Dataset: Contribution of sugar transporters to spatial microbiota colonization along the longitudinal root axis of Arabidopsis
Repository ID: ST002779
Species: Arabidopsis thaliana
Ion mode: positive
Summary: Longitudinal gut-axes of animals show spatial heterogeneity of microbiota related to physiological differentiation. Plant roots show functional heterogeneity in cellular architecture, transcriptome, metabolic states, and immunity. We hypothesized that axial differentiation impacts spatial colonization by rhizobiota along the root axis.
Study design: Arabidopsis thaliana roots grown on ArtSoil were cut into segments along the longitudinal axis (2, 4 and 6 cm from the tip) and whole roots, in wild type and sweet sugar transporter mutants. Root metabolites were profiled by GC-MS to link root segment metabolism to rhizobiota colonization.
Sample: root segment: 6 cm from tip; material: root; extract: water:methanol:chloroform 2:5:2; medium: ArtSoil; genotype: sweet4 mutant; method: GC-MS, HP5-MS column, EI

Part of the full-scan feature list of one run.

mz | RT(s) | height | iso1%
284.9 | 490 | 2.3e3 | -
192.9 | 490 | 1.8e3 | -
221.0 | 490 | 1.5e3 | 18
205.0 | 490 | 2.0e3 | -
146.1 | 490 | 1.1e4 | -
74.1 | 490 | 9.7e3 | -
100.0 | 490 | 7.7e3 | -
87.0 | 490 | 6.1e3 | -
132.0 | 490 | 5.2e3 | -
186.0 | 490 | 4.6e3 | -
157.0 | 490 | 2.6e3 | -
114.0 | 490 | 2.5e3 | -
204.1 | 491 | 4.1e3 | -
174.1 | 492 | 9.4e3 | -
209.0 | 492 | 1.9e3 | 17
96.0 | 493 | 2.2e3 | -
156.0 | 493 | 1.5e3 | -
157.0 | 495 | 1.4e3 | -
144.0 | 495 | 1.6e3 | -
248.1 | 496 | 7.9e3 | 26
66.9 | 496 | 2.6e3 | -
103.0 | 497 | 1.1e4 | -
101.0 | 497 | 7.5e3 | -
191.1 | 497 | 6.3e3 | 18
88.0 | 497 | 3.9e3 | -
145.0 | 497 | 3.1e3 | -
235.0 | 497 | 1.4e3 | 25
180.1 | 497 | 1.1e4 | -
106.0 | 497 | 6.5e3 | -
89.0 | 497 | 3.6e3 | -
95.0 | 497 | 2.6e3 | -
61.0 | 497 | 2.2e3 | -
104.0 | 497 | 2.1e3 | -
102.0 | 497 | 2.0e3 | -
100.0 | 497 | 5.8e3 | -
205.0 | 497 | 2.5e3 | 24
90.0 | 497 | 1.5e3 | -
265.0 | 497 | 1.4e3 | -
231.0 | 499 | 1.4e3 | 24
195.0 | 499 | 1.6e3 | -
